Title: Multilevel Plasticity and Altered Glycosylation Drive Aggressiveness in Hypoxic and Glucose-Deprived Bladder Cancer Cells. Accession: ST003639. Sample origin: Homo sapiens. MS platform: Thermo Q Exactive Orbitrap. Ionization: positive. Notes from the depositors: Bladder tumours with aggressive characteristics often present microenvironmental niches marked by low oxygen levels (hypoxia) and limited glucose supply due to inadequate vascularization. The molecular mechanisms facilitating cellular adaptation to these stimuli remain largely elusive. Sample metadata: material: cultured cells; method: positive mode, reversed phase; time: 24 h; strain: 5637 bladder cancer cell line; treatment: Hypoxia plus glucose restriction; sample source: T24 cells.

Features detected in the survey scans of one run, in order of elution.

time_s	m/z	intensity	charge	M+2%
694	115.0756	5.0e4	-	-
695	444.4043	2.5e5	1	-
695	130.1228	1.4e5	-	-
695	249.1847	1.2e5	-	-
695	452.4249	9.2e4	-	-
695	245.1357	7.5e4	-	-
695	143.1065	6.4e4	-	-
695	562.5618	5.9e4	-	-
695	177.1022	5.8e4	-	-
695	560.5180	5.3e4	-	-
695	174.0664	5.3e4	-	-
695	216.1746	5.3e4	-	-
695	174.1201	5.0e4	-	-
695	114.0592	4.3e4	-	-
696	190.1223	5.2e4	-	-
698	91.0548	5.4e4	-	-
699	545.5287	1.2e5	-	-
699	509.4734	6.0e4	-	-
699	256.2634	5.8e4	-	-
699	178.0321	5.4e4	-	-
699	623.5599	5.1e4	-	-
699	196.1261	4.9e4	-	-
699	534.5321	4.8e4	-	-
700	795.6053	5.6e4	-	-
700	693.5601	5.2e4	-	-
700	759.2201	4.4e4	-	-
702	336.3258	1.4e5	-	-
702	512.4751	5.4e4	-	-
702	705.5823	4.9e4	-	-
703	136.0379	2.6e5	-	-
703	136.0098	1.0e5	-	-
703	566.5856	6.5e4	-	-
705	377.2685	6.7e4	-	-
705	615.5516	5.7e4	-	-
705	199.1693	5.1e4	-	-
705	477.4287	4.9e4	-	-
705	130.1641	4.8e4	-	-
706	136.0340	1.1e5	-	-
706	149.0743	6.8e4	-	-
706	124.0760	5.8e4	-	-
706	130.1196	5.5e4	-	-
706	567.5524	5.4e4	-	-
706	507.4755	5.2e4	-	-
706	166.0486	4.6e4	-	-
707	89.0603	6.8e4	-	-
707	138.0909	4.4e4	-	-
709	137.0672	4.3e4	-	-
710	961.7075	5.3e4	-	-
711	534.4780	4.8e4	-	-
711	242.2840	4.7e4	-	-
711	168.1383	4.4e4	-	-
714	136.0053	3.0e5	-	-
714	150.0434	5.5e4	-	-
714	199.1301	5.4e4	-	-
715	534.4577	6.2e4	-	-
715	130.1641	5.3e4	-	-
715	111.1172	4.9e4	-	-
715	604.5135	4.8e4	-	-
715	137.1325	4.6e4	-	-
717	486.4096	7.3e4	-	-
717	190.1223	5.0e4	-	-
717	317.1147	4.9e4	-	-
717	302.1444	4.8e4	-	-
718	440.3520	7.7e4	-	-
718	644.5418	5.9e4	-	-
718	590.5851	5.7e4	-	-
718	543.4580	4.6e4	-	-
719	256.2268	8.8e4	-	-
719	693.5597	5.4e4	-	-
719	85.0848	5.4e4	-	-
721	137.0595	4.9e4	-	-
722	131.0687	5.1e4	-	-
722	580.5133	5.1e4	-	-
722	633.5439	4.8e4	-	-
723	245.1358	8.3e4	-	-
723	148.1120	7.2e4	-	-
723	636.5722	4.3e4	-	-
725	628.1934	1.2e5	-	-
725	560.5466	5.6e4	-	-
725	211.1692	4.9e4	-	-
726	214.1260	5.2e4	-	-
726	139.0611	5.1e4	-	-
726	514.4410	4.9e4	-	-
726	168.1383	4.9e4	-	-
726	134.0603	4.7e4	-	-
726	1018.6771	4.7e4	-	-
726	567.5520	4.5e4	-	-
726	117.1365	4.2e4	-	-
726	114.1242	4.0e4	-	-
727	188.9577	9.4e4	-	-
729	114.1109	1.1e5	-	-
729	605.4741	6.7e4	-	-
729	766.5684	5.9e4	-	-
729	456.4564	5.0e4	-	-
729	256.2633	4.8e4	-	-
729	544.4878	4.3e4	-	-
730	806.5667	2.9e5	1	-
730	603.5522	5.7e4	-	-
730	149.0743	4.8e4	-	-
730	111.1172	4.6e4	-	-
731	833.2382	1.2e5	-	-
731	185.1146	7.1e4	-	-
731	174.1893	5.6e4	-	-
731	137.0595	4.9e4	-	-
731	102.1557	4.2e4	-	-
733	686.2000	1.8e5	-	-
733	128.1435	5.1e4	-	-
733	174.1355	5.0e4	-	-
733	161.1323	5.0e4	-	-
733	509.4732	4.6e4	-	-
734	136.0038	2.3e5	-	-
734	832.5820	2.1e5	-	-
734	516.4263	7.0e4	-	-
734	599.5616	6.3e4	-	-
734	150.0430	6.1e4	-	-
734	485.4904	5.3e4	-	-
734	213.0231	5.2e4	-	-
734	705.5835	5.2e4	-	-
734	724.5252	4.7e4	-	-
734	615.5510	4.1e4	-	-
735	136.0378	2.5e5	-	-
735	302.1442	4.5e4	-	-
737	687.1998	9.2e4	-	-
737	702.5871	5.6e4	-	-
737	114.0592	4.5e4	-	-
738	175.0813	6.3e4	-	-
738	624.5721	4.9e4	-	-
739	582.5276	1.2e5	-	-
739	754.5334	5.2e4	-	-
739	592.5130	4.4e4	-	-
741	189.1102	6.7e4	-	-
741	431.3518	5.4e4	-	-
741	207.1590	3.9e4	-	-
742	136.0613	2.0e5	-	-
742	638.3356	1.5e5	-	-
742	594.5275	1.4e5	-	-
742	621.3088	1.3e5	-	-
742	507.4758	4.6e4	-	-
742	135.1173	4.3e4	-	-
743	136.0056	2.6e5	-	-
743	998.7520	1.4e5	-	-
743	572.5427	1.1e5	-	-
743	570.5280	9.2e4	-	-
743	609.5455	8.1e4	-	-
743	86.0970	6.5e4	-	-
743	604.5129	4.9e4	-	-
745	833.5853	1.2e5	-	-
745	1002.7043	5.8e4	-	-
746	756.5510	1.3e5	-	-
746	693.5607	6.8e4	-	-
746	579.5140	6.0e4	-	-
746	567.5136	5.5e4	-	-
746	125.0599	5.5e4	-	-
746	647.5190	4.6e4	-	-
747	350.3416	1.4e5	-	-
747	186.2217	8.0e4	-	-
747	121.0651	6.1e4	-	-
747	153.1275	5.2e4	-	-
747	157.0834	4.7e4	-	-
747	796.6154	4.5e4	-	-
749	793.5898	5.4e4	-	-
749	130.1538	4.9e4	-	-
749	438.3787	4.5e4	-	-
749	101.0795	4.3e4	-	-
750	692.5570	1.0e5	-	-
751	718.5724	2.3e5	-	-
751	632.5422	1.4e5	1	-
751	128.0818	5.6e4	-	-
751	220.1822	5.4e4	-	-
753	618.5270	1.1e5	-	-
753	130.1505	8.7e4	-	-
753	194.0799	8.4e4	-	-
753	174.1143	7.8e4	-	-
753	114.0846	6.6e4	-	-
753	150.0434	6.3e4	-	-
753	102.1223	5.6e4	-	-
753	117.1102	5.5e4	-	-
753	117.0955	5.4e4	-	-
753	130.1641	5.3e4	-	-
753	724.5261	5.2e4	-	-
753	174.1356	5.0e4	-	-
753	174.0665	5.0e4	-	-
753	131.0687	4.5e4	-	-
754	165.0562	1.1e5	-	-
754	199.1300	5.9e4	-	-
754	546.5034	5.8e4	-	-
755	190.0498	2.9e5	-	-
755	71.0863	2.5e5	-	-
755	804.5490	9.3e4	-	-
755	130.1675	8.8e4	-	-
755	174.1409	7.4e4	-	-
755	149.9882	6.5e4	-	-
755	102.1342	5.9e4	-	-
755	190.1224	5.3e4	-	-
755	115.0756	4.8e4	-	-
757	239.1488	3.3e5	-	-
757	113.1328	3.0e5	-	-
757	464.3733	1.1e5	-	-
757	397.2921	9.5e4	-	-
757	150.0473	9.2e4	-	-
757	436.3416	8.9e4	-	-
757	134.0603	8.7e4	-	-
757	114.0983	6.2e4	-	-
758	151.0965	2.6e5	-	-
758	256.1752	8.1e4	-	-
758	562.5609	4.8e4	-	-
758	137.0595	4.5e4	-	-
759	136.0023	8.4e4	-	-
761	425.3045	1.1e5	-	-
761	129.0547	6.8e4	-	-
761	621.5440	5.8e4	-	-
761	174.1199	5.5e4	-	-
761	497.4898	5.5e4	-	-
761	344.2277	4.4e4	-	-
762	388.3416	2.4e5	-	-
762	393.2973	1.2e5	-	-
762	637.5357	8.2e4	-	-
762	259.1902	7.8e4	-	-
762	111.0444	6.4e4	-	-
762	135.0134	5.5e4	-	-
762	211.1692	5.1e4	-	-
763	719.5758	1.2e5	-	-
763	130.0434	8.4e4	-	-
763	137.1325	5.9e4	-	-
763	128.0818	5.8e4	-	-
763	317.1146	5.3e4	-	-
763	207.1589	4.8e4	-	-
765	549.4284	5.9e4	-	-
765	261.1306	5.2e4	-	-
766	614.5391	9.8e4	-	-
766	585.5615	6.2e4	-	-
766	507.4754	5.0e4	-	-
766	91.0548	4.6e4	-	-
766	649.5348	4.6e4	-	-
767	510.4871	7.5e4	-	-
767	150.0433	6.2e4	-	-
767	200.1645	5.1e4	-	-
769	136.0045	2.3e5	-	-
769	136.0381	2.1e5	-	-
769	123.0808	5.9e4	-	-
769	1018.6784	5.6e4	-	-
769	576.5708	4.9e4	-	-
769	627.5523	4.6e4	-	-
769	530.4723	4.6e4	-	-
769	604.5134	4.6e4	-	-
770	997.7489	3.4e5	-	-
770	685.2017	2.4e5	-	-
770	613.5365	1.9e5	-	-
770	164.1071	6.7e4	-	-
770	177.1022	6.3e4	-	-
770	536.5478	6.3e4	-	-
770	1002.7039	6.1e4	-	-
770	605.5305	6.1e4	-	-
770	454.4403	6.1e4	-	-
770	639.5513	5.5e4	-	-
770	605.4738	5.4e4	-	-
770	592.5134	5.1e4	-	-
770	196.1261	5.1e4	-	-
771	511.4898	6.3e4	-	-
771	86.0606	5.4e4	-	-
771	223.0963	5.1e4	-	-
771	161.1323	4.8e4	-	-
773	401.3411	2.5e5	-	-
773	139.0611	5.5e4	-	-
773	166.0486	5.5e4	-	-
775	312.3258	1.1e5	-	-
777	564.5697	7.2e4	-	-
777	633.5429	5.6e4	-	-
777	150.0310	5.6e4	-	-
777	529.5003	5.4e4	-	-
777	509.4913	5.2e4	-	-
777	174.1199	5.0e4	-	-
778	612.1808	2.5e5	1	-
778	612.5240	1.5e5	-	-
778	1017.6746	7.6e4	-	-
778	196.0249	5.7e4	-	-
778	536.5480	5.7e4	-	-
778	754.5335	5.5e4	-	-
778	814.6280	5.2e4	-	-
778	636.5727	4.9e4	-	-
778	623.5597	4.8e4	-	-
778	302.1441	4.7e4	-	-
778	482.4050	4.4e4	-	-
778	242.2840	4.0e4	-	-
779	156.0515	1.3e5	-	-
779	718.5364	9.4e4	-	-
779	745.5914	7.1e4	-	-
779	757.5546	6.8e4	-	-
779	139.0746	6.0e4	-	-
779	344.2276	5.6e4	-	-
779	168.1383	5.5e4	-	-
779	524.4947	5.4e4	-	-
779	214.1260	5.3e4	-	-
779	562.5615	5.0e4	-	-
779	127.0616	4.7e4	-	-
779	567.5525	4.7e4	-	-
781	520.5090	1.5e5	1	-
781	147.0917	9.4e4	-	-
781	908.2335	9.3e4	-	-
781	521.5288	5.6e4	-	-
781	456.4563	5.3e4	-	-
781	127.0756	3.9e4	-	-
782	538.5206	3.1e5	-	-
782	120.1021	2.6e5	-	-
782	860.6066	6.3e4	-	-
782	150.0432	6.1e4	-	-
782	567.5133	6.0e4	-	-
782	283.1749	5.6e4	-	-
782	759.2195	5.4e4	-	-
782	705.5828	5.3e4	-	-
782	130.1641	5.2e4	-	-
782	101.0795	5.0e4	-	-
782	649.5344	4.9e4	-	-
782	128.0818	4.9e4	-	-
783	129.1104	6.6e4	-	-
785	534.4577	7.0e4	-	-
785	174.0663	5.7e4	-	-
786	174.1356	5.7e4	-	-
786	150.0434	5.6e4	-	-
786	137.0595	5.3e4	-	-
787	216.1746	7.2e4	-	-
789	171.1380	7.1e4	-	-
789	177.0546	5.1e4	-	-
789	214.0156	4.4e4	-	-
790	149.1173	6.1e4	-	-
790	169.1223	5.1e4	-	-
790	509.4911	5.0e4	-	-
790	198.1852	4.9e4	-	-
790	131.0687	4.2e4	-	-
792	138.0909	4.9e4	-	-
792	530.4713	4.7e4	-	-
792	161.1323	4.4e4	-	-
792	128.1435	4.3e4	-	-
793	136.0051	2.3e5	-	-
793	775.6015	4.6e4	-	-
794	602.5407	2.1e5	-	-
794	108.0448	9.8e4	-	-
794	705.5822	4.7e4	-	-
794	130.1641	4.6e4	-	-
794	531.5129	4.1e4	-	-
794	529.5004	4.0e4	-	-
796	590.5852	6.9e4	-	-
796	567.5523	5.4e4	-	-
796	585.5609	4.5e4	-	-
796	626.5393	4.2e4	-	-
797	199.1693	5.9e4	-	-
797	757.5544	4.8e4	-	-
797	207.1590	3.9e4	-	-
798	256.2633	8.1e4	-	-
798	136.0021	8.1e4	-	-
798	624.5730	5.9e4	-	-
798	137.1070	5.4e4	-	-
798	485.4907	5.2e4	-	-
798	623.5582	4.4e4	-	-
800	261.1306	5.2e4	-	-
800	178.0321	5.2e4	-	-
800	153.0908	5.2e4	-	-
800	615.5515	4.7e4	-	-
800	129.0910	4.2e4	-	-
800	636.5722	4.0e4	-	-
801	538.1442	1.7e5	-	-
801	595.5476	5.3e4	-	-
801	193.1588	4.2e4	-	-
802	190.1224	5.0e4	-	-
804	567.5135	5.6e4	-	-
804	745.5549	4.6e4	-	-
805	85.0847	6.9e4	-	-
805	157.0834	6.1e4	-	-
805	495.4753	5.2e4	-	-
805	127.0755	4.9e4	-	-
806	514.4409	4.2e4	-	-
808	536.5042	8.6e4	-	-
808	646.5573	6.8e4	-	-
808	124.0759	6.1e4	-	-
808	749.5279	4.4e4	-	-
808	633.5429	4.3e4	-	-
808	282.2214	4.3e4	-	-
808	592.5137	3.9e4	-	-
809	136.0383	2.3e5	-	-
809	175.0813	6.0e4	-	-
809	214.1260	4.9e4	-	-
809	617.5311	4.9e4	-	-
812	273.1669	1.9e5	-	-
812	115.0756	5.6e4	-	-
812	161.1323	5.3e4	-	-
812	285.1670	5.3e4	-	-
812	153.1274	5.2e4	-	-
812	534.4572	5.0e4	-	-
813	174.0888	5.8e4	-	-
813	223.0963	5.4e4	-	-
813	199.1300	5.3e4	-	-
814	689.4966	1.1e5	1	-
814	91.0547	4.8e4	-	-
816	596.5428	2.2e5	-	-
816	538.5095	1.8e5	-	-
816	573.5612	9.0e4	-	-
816	724.5257	6.6e4	-	-
816	607.5464	5.8e4	-	-
816	251.0467	5.3e4	-	-
816	213.0231	5.0e4	-	-
